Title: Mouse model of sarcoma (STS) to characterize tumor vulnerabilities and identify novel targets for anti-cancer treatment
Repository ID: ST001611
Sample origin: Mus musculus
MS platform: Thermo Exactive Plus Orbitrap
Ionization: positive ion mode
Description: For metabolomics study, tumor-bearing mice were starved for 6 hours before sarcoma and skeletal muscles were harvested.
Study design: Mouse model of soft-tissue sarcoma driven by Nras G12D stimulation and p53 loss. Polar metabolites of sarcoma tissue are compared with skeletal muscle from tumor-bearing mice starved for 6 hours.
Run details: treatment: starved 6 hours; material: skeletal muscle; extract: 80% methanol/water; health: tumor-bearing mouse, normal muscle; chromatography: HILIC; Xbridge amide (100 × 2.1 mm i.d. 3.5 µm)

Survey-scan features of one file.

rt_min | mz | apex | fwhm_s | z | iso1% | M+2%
1.90 | 382.311 | 1.1e5 | 16 | - | - | -
1.90 | 519.313 | 9.9e4 | 6 | - | - | -
1.90 | 372.311 | 8.4e4 | 8 | - | - | -
1.90 | 359.249 | 6.9e4 | 11 | - | - | -
1.90 | 412.306 | 6.6e4 | 24 | - | - | -
1.90 | 251.186 | 5.7e4 | 10 | - | - | -
1.92 | 538.283 | 3.8e5 | 6 | 1 | 31 | -
1.92 | 344.280 | 2.8e5 | 5 | - | - | -
1.92 | 368.280 | 2.3e5 | 5 | - | - | -
1.92 | 259.153 | 1.9e5 | 19 | - | - | -
1.92 | 342.264 | 1.1e5 | 6 | - | - | -
1.92 | 213.149 | 9.8e4 | 17 | - | - | -
1.92 | 385.274 | 9.1e4 | 5 | - | - | -
1.92 | 549.321 | 7.5e4 | 8 | - | - | -
1.92 | 554.247 | 7.2e4 | 5 | - | - | -
1.92 | 371.258 | 6.7e4 | 6 | - | - | -
1.92 | 172.133 | 6.1e4 | 19 | - | - | -
1.92 | 346.260 | 6.0e4 | 8 | - | - | -
1.92 | 314.233 | 5.8e4 | 7 | - | - | -
1.92 | 281.197 | 4.0e4 | 7 | - | - | -
1.94 | 353.248 | 2.2e5 | 8 | - | - | -
1.94 | 373.274 | 1.8e5 | 10 | - | - | -
1.94 | 355.264 | 1.8e5 | 8 | 1 | 32 | -
1.94 | 316.249 | 1.8e5 | 7 | - | - | -
1.94 | 389.269 | 1.6e5 | 8 | - | - | -
1.94 | 274.274 | 1.1e5 | 8 | - | - | -
1.94 | 267.181 | 1.0e5 | 20 | - | - | -
1.94 | 101.977 | 8.1e4 | 10 | - | - | -
1.94 | 328.234 | 7.8e4 | 19 | - | - | -
1.94 | 236.150 | 5.3e4 | 22 | - | - | -
1.94 | 212.165 | 4.7e4 | 6 | - | - | -
1.94 | 183.062 | 4.6e4 | 7 | - | - | -
1.94 | 158.165 | 4.3e4 | 6 | - | - | -
1.94 | 175.119 | 4.0e4 | 7 | - | - | -
1.94 | 325.223 | 3.4e4 | 12 | - | - | -
1.96 | 143.036 | 2.2e5 | 10 | - | - | -
1.96 | 82.014 | 1.2e5 | 10 | - | - | -
1.96 | 82.998 | 1.1e5 | 10 | - | - | -
1.96 | 143.004 | 8.4e4 | 12 | - | - | -
1.96 | 180.102 | 7.5e4 | 18 | - | - | -
1.96 | 102.968 | 6.1e4 | 7 | - | - | -
1.96 | 74.931 | 5.5e4 | 19 | - | - | -
1.96 | 166.087 | 5.3e4 | 17 | - | - | -
1.96 | 100.024 | 5.1e4 | 6 | - | - | -
1.96 | 183.102 | 4.8e4 | 14 | - | - | -
1.96 | 154.045 | 3.7e4 | 19 | - | - | -
1.96 | 260.186 | 3.6e4 | 14 | - | - | -
1.98 | 158.013 | 4.3e5 | 10 | 1 | 20 | -
1.98 | 116.986 | 2.3e5 | 10 | - | - | -
1.98 | 195.062 | 2.3e5 | 8 | - | - | -
1.98 | 222.059 | 2.2e5 | 8 | - | - | -
1.98 | 125.025 | 2.1e5 | 8 | - | - | -
1.98 | 115.958 | 2.0e5 | 20 | - | - | -
1.98 | 82.537 | 1.8e5 | 11 | - | - | -
1.98 | 101.009 | 1.4e5 | 8 | - | - | -
1.98 | 181.029 | 1.3e5 | 8 | - | - | -
1.98 | 154.035 | 1.0e5 | 8 | - | - | -
1.98 | 131.118 | 9.9e4 | 20 | - | - | -
1.98 | 172.046 | 8.7e4 | 8 | - | - | -
1.98 | 170.013 | 7.9e4 | 8 | - | - | -
1.98 | 156.984 | 6.3e4 | 20 | - | - | -
1.98 | 432.279 | 6.2e4 | 7 | - | - | -
1.98 | 211.039 | 5.7e4 | 6 | - | - | -
1.98 | 97.991 | 5.4e4 | 6 | - | - | -
1.98 | 198.053 | 5.3e4 | 19 | - | - | -
1.98 | 226.084 | 4.8e4 | 16 | - | - | -
1.98 | 130.159 | 4.7e4 | 12 | - | - | -
1.98 | 178.123 | 4.5e4 | 19 | - | - | -
1.98 | 172.097 | 4.4e4 | 18 | - | - | -
1.98 | 358.244 | 3.7e4 | 16 | - | - | -
1.98 | 297.191 | 3.7e4 | 17 | - | - | -
1.98 | 148.040 | 3.6e4 | 14 | - | - | -
1.98 | 302.918 | 3.6e4 | 6 | - | - | -
1.98 | 204.124 | 3.5e4 | 30 | - | - | -
1.98 | 119.019 | 3.5e4 | 5 | - | - | -
1.98 | 177.051 | 3.3e4 | 5 | - | - | -
2.00 | 136.062 | 4.8e5 | 38 | - | - | -
2.00 | 345.348 | 2.4e5 | 11 | 1 | 23 | -
2.00 | 520.369 | 1.9e5 | 16 | 1 | 38 | -
2.00 | 124.087 | 1.9e5 | 75 | - | - | -
2.00 | 327.337 | 1.2e5 | 10 | - | - | -
2.00 | 288.218 | 9.6e4 | 10 | - | - | -
2.00 | 111.092 | 8.9e4 | 24 | - | - | -
2.00 | 188.023 | 8.7e4 | 8 | - | - | -
2.00 | 388.255 | 7.6e4 | 22 | - | - | -
2.00 | 76.039 | 7.5e4 | 7 | - | - | -
2.00 | 314.218 | 7.2e4 | 20 | - | - | -
2.00 | 160.046 | 7.1e4 | 10 | - | - | -
2.00 | 72.081 | 6.9e4 | 24 | - | - | -
2.00 | 105.034 | 6.7e4 | 10 | - | - | -
2.00 | 75.071 | 5.7e4 | 17 | - | - | -
2.00 | 84.045 | 5.5e4 | 32 | - | - | -
2.00 | 122.081 | 5.0e4 | 17 | - | - | -
2.00 | 486.363 | 4.9e4 | 19 | - | - | -
2.00 | 585.376 | 4.9e4 | 6 | - | - | -
2.00 | 173.030 | 4.3e4 | 5 | - | - | -
2.00 | 190.012 | 4.2e4 | 13 | - | - | -
2.00 | 197.059 | 3.6e4 | 5 | - | - | -
2.02 | 322.272 | 4.1e5 | 18 | 1 | 18 | -
2.02 | 152.048 | 1.1e5 | 28 | - | - | -
